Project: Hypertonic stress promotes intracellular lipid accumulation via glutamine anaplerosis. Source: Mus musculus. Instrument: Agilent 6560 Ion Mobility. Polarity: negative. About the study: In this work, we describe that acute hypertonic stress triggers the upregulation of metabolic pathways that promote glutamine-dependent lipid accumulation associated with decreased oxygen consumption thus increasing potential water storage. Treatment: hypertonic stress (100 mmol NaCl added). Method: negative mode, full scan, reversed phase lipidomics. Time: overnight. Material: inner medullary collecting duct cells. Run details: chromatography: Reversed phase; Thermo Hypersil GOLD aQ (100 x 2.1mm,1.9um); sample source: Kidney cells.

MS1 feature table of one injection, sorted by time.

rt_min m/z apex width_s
13.15 473.015 8.0e3 24
13.15 397.011 7.7e3 18
13.15 505.018 7.7e3 20
13.15 751.041 7.6e3 15
13.17 824.573 1.7e4 12
13.17 1637.098 1.5e4 8
13.17 587.027 8.5e3 23
13.17 791.044 8.1e3 13
13.17 769.047 7.9e3 6
13.17 467.014 7.9e3 8
13.17 673.037 7.5e3 19
13.18 832.572 2.0e4 8
13.18 777.691 8.2e3 25
13.18 269.001 7.9e3 23
13.18 721.043 7.8e3 31
13.18 837.051 7.7e3 20
13.18 369.007 7.6e3 7
13.18 591.031 7.4e3 24
13.20 605.587 2.0e4 10
13.20 581.024 9.1e3 45
13.20 405.014 9.1e3 23
13.20 705.639 8.8e3 27
13.20 645.030 8.6e3 16
13.20 531.020 8.3e3 32
13.20 545.023 8.3e3 22
13.20 787.045 8.3e3 23
13.20 509.022 8.2e3 12
13.20 537.020 8.0e3 20
13.20 330.999 7.9e3 22
13.20 609.031 7.7e3 24
13.20 459.017 7.7e3 10
13.20 623.030 7.7e3 9
13.20 547.023 7.7e3 24
13.20 841.048 7.6e3 14
13.20 741.042 7.5e3 10
13.20 815.050 7.5e3 18
13.20 511.022 7.4e3 25
13.22 679.622 2.1e4 19
13.22 593.409 1.8e4 22
13.22 693.638 1.7e4 12
13.22 858.590 1.4e4 9
13.22 351.006 9.1e3 20
13.22 859.580 8.7e3 5
13.22 533.021 8.5e3 23
13.22 357.005 8.5e3 27
13.22 735.040 7.9e3 20
13.22 391.006 7.7e3 13
13.22 469.019 7.7e3 20
13.22 339.007 7.6e3 15
13.22 733.042 7.6e3 19
13.22 529.022 7.5e3 27
13.22 681.036 7.4e3 23
13.23 922.578 2.1e4 8
13.23 799.552 1.0e4 6
13.23 755.543 9.9e3 19
13.23 319.001 9.2e3 25
13.23 1419.093 7.7e3 11
13.25 906.620 2.0e4 7
13.25 1462.876 1.6e4 6
13.25 1602.150 1.4e4 6
13.25 712.524 1.2e4 14
13.25 852.604 9.6e3 7
13.25 675.629 7.5e3 5
13.26 1604.150 8.6e3 4
13.26 1456.093 8.6e3 4
13.28 1588.150 1.1e4 6
13.28 1647.142 1.1e4 9
13.30 860.589 1.9e4 10
13.30 796.550 1.3e4 12
13.30 846.548 1.1e4 8
13.30 1642.183 1.0e4 6
13.30 1595.110 8.5e3 4
13.31 1632.132 2.0e4 12
13.31 690.507 1.8e4 8
13.31 1597.125 1.1e4 10
13.35 194.583 1.3e4 7
13.35 1450.083 1.3e4 9
13.35 195.087 9.8e3 6
13.35 194.330 8.3e3 6
13.36 1434.074 1.6e4 10
13.36 194.835 1.3e4 7
13.36 201.158 1.3e4 8
13.38 654.531 2.1e4 8
13.38 784.511 1.5e4 13
13.38 201.413 1.1e4 8
13.38 179.481 9.1e3 6
13.38 179.237 8.3e3 6
13.38 201.668 7.7e3 7
13.40 1460.087 2.2e4 13
13.40 239.059 9.8e3 6
13.40 165.039 7.9e3 4
13.41 772.586 1.5e4 4
13.41 1658.151 1.2e4 11
13.41 638.536 8.2e3 6
13.45 1675.168 1.8e4 7
13.45 173.045 1.4e4 12
13.45 194.989 1.3e4 52
13.45 162.983 1.0e4 15
13.45 129.019 1.0e4 39
13.45 785.577 9.9e3 16
